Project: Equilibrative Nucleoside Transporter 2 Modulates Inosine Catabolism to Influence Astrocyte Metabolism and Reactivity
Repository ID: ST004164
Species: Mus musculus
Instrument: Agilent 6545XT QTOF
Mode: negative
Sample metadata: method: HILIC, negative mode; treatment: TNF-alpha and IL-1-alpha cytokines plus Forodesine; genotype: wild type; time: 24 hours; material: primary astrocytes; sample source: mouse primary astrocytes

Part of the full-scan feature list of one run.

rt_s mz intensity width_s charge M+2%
668 199.0 3.3e2 15 - -
668 462.5 3.2e2 3 - -
668 445.0 3.1e2 4 - -
669 456.0 3.5e2 2 - -
671 381.7 3.1e2 9 - -
673 111.0 3.7e2 22 - -
673 426.6 3.4e2 5 - -
674 382.1 3.4e2 9 - -
674 484.4 3.0e2 16 - -
676 423.1 3.1e2 2 - -
677 460.1 3.4e2 6 - -
677 434.1 2.9e2 6 - -
678 312.0 3.7e2 12 - -
678 85.0 3.0e2 8 - -
679 352.4 3.1e2 3 - -
679 80.9 3.1e2 9 - -
681 282.7 3.4e2 11 - -
681 416.6 2.9e2 3 - -
682 307.6 3.1e2 6 - -
682 396.1 3.0e2 3 - -
682 475.0 3.6e2 13 - -
682 395.1 3.0e2 8 - -
683 97.0 3.6e2 15 - -
683 545.1 3.5e2 28 - -
683 382.1 3.3e2 10 - -
684 391.1 2.4e2 8 - -
686 423.1 3.5e2 7 - -
686 460.1 3.4e2 27 - -
687 427.1 2.5e2 4 - -
687 617.6 2.8e2 3 - -
688 312.1 3.6e2 18 - -
688 259.1 3.3e2 6 - -
689 282.7 3.2e2 4 - -
689 62.0 2.8e2 4 - -
690 66.0 3.1e2 11 - -
691 475.1 3.2e2 7 - -
691 471.6 3.4e2 9 - -
691 307.5 2.7e2 5 - -
692 440.6 3.3e2 15 - -
692 517.1 2.5e2 7 - -
693 364.1 3.1e2 5 - -
693 474.7 3.2e2 6 - -
695 423.1 2.9e2 4 - -
695 571.6 2.7e2 6 - -
696 425.6 3.3e2 8 - -
696 396.1 2.6e2 4 - -
696 471.5 3.5e2 7 - -
698 445.1 3.7e2 10 - -
698 434.1 3.5e2 27 - -
699 418.1 3.3e2 3 - -
699 440.7 3.0e2 8 - -
699 397.0 2.7e2 6 - -
699 623.4 3.0e2 11 - -
700 454.1 2.4e2 7 - -
701 471.3 3.1e2 16 - -
702 475.1 3.7e2 6 - -
702 87.0 3.7e2 2 - -
703 163.1 3.1e2 4 - -
704 616.7 2.6e2 5 - -
705 617.4 3.6e2 38 - -
705 373.1 3.5e2 4 - -
706 391.1 2.9e2 7 - -
706 329.1 2.8e2 9 - -
706 622.8 3.6e2 45 - -
706 304.0 2.8e2 4 - -
707 423.1 3.3e2 5 - -
707 282.7 3.1e2 6 - -
707 475.1 2.7e2 4 - -
709 512.6 2.7e2 4 - -
712 237.6 3.3e2 8 - -
712 373.1 3.3e2 11 - -
713 448.1 2.5e2 3 - -
714 474.7 3.0e2 4 - -
714 550.1 3.1e2 7 - -
716 471.5 3.6e2 18 - -
716 456.5 2.9e2 4 - -
718 347.1 3.3e2 6 - -
720 194.9 3.2e2 7 - -
721 347.1 2.7e2 5 - -
723 62.0 2.9e2 6 - -
723 471.5 3.1e2 5 - -
723 233.0 2.9e2 2 - -
725 79.0 3.1e2 3 - -
726 78.9 3.4e2 7 - -
726 344.0 2.7e2 5 - -
728 347.1 2.8e2 3 - -
730 622.8 3.0e2 4 - -
730 174.0 2.7e2 5 - -
731 456.1 2.7e2 3 - -
731 451.6 3.1e2 9 - -
732 471.4 2.9e2 4 - -
732 550.4 3.3e2 4 - -
732 62.0 2.6e2 4 - -
734 483.1 3.6e2 9 - -
736 99.0 3.3e2 4 - -
737 456.1 3.7e2 8 - -
739 372.1 3.5e2 12 - -
741 489.1 3.3e2 5 - -
742 463.4 3.6e2 12 - -
742 544.8 3.0e2 4 - -
745 483.1 2.5e2 6 - -
747 303.5 2.9e2 6 - -
752 120.0 2.9e2 4 - -
753 469.1 2.9e2 4 - -
757 463.0 3.5e2 2 - -
758 283.3 3.0e2 7 - -
758 469.1 2.9e2 3 - -
759 489.4 3.0e2 8 - -
762 462.7 3.0e2 6 - -
763 99.0 3.6e2 18 - -
763 467.0 2.5e2 3 - -
764 283.3 3.0e2 7 - -
766 608.1 3.0e2 6 - -
766 265.1 3.1e2 5 - -
779 283.3 2.8e2 9 - -
788 99.0 3.1e2 6 - -
790 157.0 3.4e2 10 - -
795 136.9 3.6e2 21 - -
811 283.3 3.3e2 3 - -
813 78.9 3.6e2 6 - -
813 157.0 2.7e2 2 - -
813 69.0 3.1e2 8 - -
816 157.0 3.2e2 3 - -
819 283.3 3.3e2 10 - -
823 80.9 3.0e2 3 - -
825 136.9 3.4e2 12 - -
828 283.3 3.1e2 3 - -
831 78.9 3.1e2 4 - -
831 69.0 3.1e2 6 - -
834 157.0 2.6e2 8 - -
834 191.0 2.7e2 4 - -
838 283.3 2.9e2 8 - -
848 83.0 3.2e2 5 - -
850 283.3 3.3e2 13 - -
856 121.0 2.7e2 4 - -
858 117.0 2.8e2 5 - -
872 121.0 3.7e2 3 - -
882 69.0 3.3e2 3 - -
882 283.3 3.0e2 12 - -
888 69.0 2.9e2 2 - -
893 283.3 3.2e2 6 - -
894 73.0 3.0e2 8 - -
899 121.0 3.5e2 8 - -
899 69.0 3.0e2 18 - -
909 99.0 3.4e2 4 - -
921 99.0 3.2e2 10 - -
922 234.0 3.5e2 36 - -
926 69.0 3.6e2 26 - -
928 99.0 3.5e2 18 - -
933 283.3 2.9e2 9 - -
934 73.0 3.6e2 42 - -
942 173.0 3.2e2 13 - -
942 80.9 2.5e2 2 - -
943 117.0 2.7e2 6 - -
943 136.9 2.5e2 5 - -
945 69.0 3.1e2 6 - -
